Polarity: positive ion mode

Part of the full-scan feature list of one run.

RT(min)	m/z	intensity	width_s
4.10	806.736	8.3e4	1
4.10	544.494	8.2e4	1
4.10	645.796	8.0e4	1
4.10	541.656	7.0e4	2
4.10	535.328	6.8e4	2
4.10	649.772	6.2e4	2
4.10	816.998	6.1e4	1
4.10	546.521	6.0e4	2
4.10	650.377	5.8e4	1
4.10	654.179	5.5e4	1
4.10	660.585	3.7e4	1
4.10	552.171	1.0e5	2
4.10	554.024	1.0e5	1
4.10	546.679	9.1e4	2
4.10	658.583	8.5e4	2
4.10	667.006	7.9e4	2
4.10	826.009	7.9e4	2
4.10	556.853	7.6e4	1
4.10	549.163	7.3e4	2
4.10	658.384	7.0e4	3
4.10	665.219	6.8e4	2
4.10	551.666	6.7e4	2
4.10	810.996	6.1e4	7
4.10	549.340	6.0e4	2
4.10	658.981	6.0e4	2
4.10	538.167	5.2e4	2
4.10	661.785	5.1e4	2
4.10	670.588	4.5e4	1
4.10	556.320	4.2e4	1
4.10	541.336	4.0e4	2
4.10	833.509	3.3e4	2
4.11	827.751	1.0e5	2
4.11	667.387	1.0e5	2
4.11	554.183	9.5e4	1
4.11	559.338	8.8e4	1
4.11	565.355	8.7e4	2
4.11	556.682	8.4e4	2
4.11	667.789	8.2e4	2
4.11	558.028	7.8e4	2
4.11	662.986	7.2e4	2
4.11	553.171	6.7e4	1
4.11	561.184	6.6e4	2
4.11	560.171	6.4e4	2
4.11	555.503	6.4e4	2
4.11	828.744	6.1e4	2
4.11	556.024	5.7e4	2
4.11	671.389	5.1e4	2
4.11	668.990	4.5e4	1
4.11	671.591	3.8e4	1
4.12	566.184	1.0e5	2
4.12	566.844	1.0e5	1
4.12	671.208	1.0e5	2
4.12	561.352	9.3e4	2
4.12	550.006	9.1e4	3
4.12	676.393	8.9e4	2
4.12	564.029	8.7e4	2
4.12	563.673	7.8e4	2
4.12	838.261	7.6e4	2
4.12	676.191	6.9e4	2
4.12	562.527	6.8e4	1
4.12	676.590	6.2e4	2
4.12	839.749	6.1e4	2
4.12	567.327	5.5e4	2
4.12	824.488	4.8e4	5
4.12	428.258	3.9e4	2
4.12	714.935	3.6e4	2
4.12	679.023	1.0e5	1
4.12	570.516	9.4e4	2
4.12	569.031	8.7e4	2
4.12	849.270	7.8e4	2
4.12	569.175	7.6e4	2
4.12	685.395	7.5e4	2
4.12	568.532	6.9e4	1
4.12	678.619	6.5e4	1
4.12	848.023	6.2e4	1
4.12	577.333	6.1e4	2
4.12	680.396	6.0e4	3
4.12	850.754	5.5e4	2
4.12	681.394	4.9e4	2
4.12	744.958	4.7e4	3
4.12	568.327	4.6e4	2
4.12	626.886	4.3e4	1
4.12	780.974	3.4e4	4
4.13	578.867	1.0e5	1
4.13	580.351	1.0e5	2
4.13	690.833	9.9e4	2
4.13	860.775	9.9e4	1
4.13	859.537	9.5e4	2
4.13	687.831	9.4e4	2
4.13	688.820	8.8e4	2
4.13	577.855	8.7e4	2
4.13	701.431	8.2e4	3
4.13	685.198	8.0e4	2
4.13	682.030	7.8e4	2
4.13	571.356	7.7e4	2
4.13	689.397	6.9e4	2
4.13	693.799	6.8e4	2
4.13	691.634	6.0e4	2
4.13	578.332	5.9e4	2
4.13	684.993	5.9e4	1
4.13	687.426	5.4e4	2
4.13	679.595	5.4e4	2
4.13	578.036	5.1e4	2
4.13	575.679	4.6e4	2
4.13	855.023	4.5e4	4
4.13	680.593	4.3e4	1
4.13	856.509	4.1e4	2
4.13	406.250	4.0e4	8
4.13	693.599	3.3e4	1
4.13	496.976	3.2e4	2
4.13	583.542	1.0e5	2
4.13	699.638	1.0e5	2
4.13	855.518	9.8e4	7
4.13	590.870	9.6e4	4
4.13	586.043	9.6e4	2
4.13	697.627	9.0e4	1
4.13	578.696	8.6e4	2
4.13	688.420	8.5e4	2
4.13	860.522	8.4e4	2
4.13	581.348	8.1e4	2
4.13	871.779	8.1e4	1
4.13	706.028	8.1e4	1
4.13	697.225	7.7e4	2
4.13	583.195	6.8e4	2
4.13	702.608	6.0e4	2
4.13	698.404	5.9e4	1
4.13	583.837	4.6e4	2
4.13	846.505	3.7e4	2
4.13	329.545	3.5e4	2
4.13	802.982	3.3e4	3
4.14	586.690	1.0e5	2
4.14	881.297	1.0e5	2
4.14	706.229	9.9e4	2
4.14	881.550	8.6e4	2
4.14	593.370	8.5e4	2
4.14	591.047	8.4e4	2
4.14	882.538	8.1e4	2
4.14	585.687	8.0e4	2
4.14	882.784	7.9e4	2
4.14	701.622	7.9e4	2
4.14	503.308	7.4e4	10
4.14	595.844	7.1e4	1
4.14	591.197	6.9e4	2
4.14	494.302	6.6e4	8
4.14	590.548	6.0e4	2
4.14	702.409	5.7e4	3
4.14	585.362	4.3e4	3
4.14	589.337	3.8e4	1
4.14	598.052	1.0e5	2
4.14	811.493	9.8e4	8
4.14	600.712	9.8e4	2
4.14	892.305	9.4e4	2
4.14	893.543	9.3e4	2
4.14	595.547	9.0e4	2
4.14	516.314	8.4e4	8
4.14	717.250	8.3e4	2
4.14	715.033	8.3e4	1
4.14	579.357	8.3e4	3
4.14	602.195	7.9e4	2
4.14	589.525	7.6e4	1
4.14	593.187	7.5e4	2
4.14	711.414	7.2e4	3
4.14	893.292	6.2e4	2
4.14	472.289	5.9e4	8
4.14	716.017	5.4e4	1
4.14	604.868	5.4e4	6
4.14	459.281	5.3e4	8
4.14	715.416	5.2e4	2
4.14	711.813	5.2e4	1
4.14	648.892	4.8e4	5
4.14	599.344	4.8e4	1
4.14	428.264	4.2e4	9
4.14	146.094	4.2e4	6
4.15	605.375	1.0e5	3
4.15	309.192	9.9e4	8
4.15	605.557	9.8e4	2
4.15	606.373	9.8e4	2
4.15	606.554	9.6e4	2
4.15	719.235	9.4e4	2
4.15	904.552	9.0e4	2
4.15	727.648	8.9e4	2
4.15	903.560	8.1e4	2
4.15	723.840	8.1e4	2
4.15	600.050	7.6e4	4
4.15	899.542	7.6e4	7
4.15	287.177	7.2e4	9
4.15	723.048	6.8e4	2
4.15	726.056	6.7e4	2
4.15	353.219	6.5e4	8
4.15	610.353	6.3e4	2
4.15	904.299	6.0e4	1
4.15	720.619	5.7e4	1
4.15	720.415	5.3e4	2
4.15	670.905	4.8e4	3
4.15	601.344	4.8e4	3
4.15	725.422	3.6e4	1
4.15	331.204	3.6e4	7
4.15	613.377	1.0e5	2
4.15	607.037	9.7e4	2
4.15	624.054	9.6e4	3
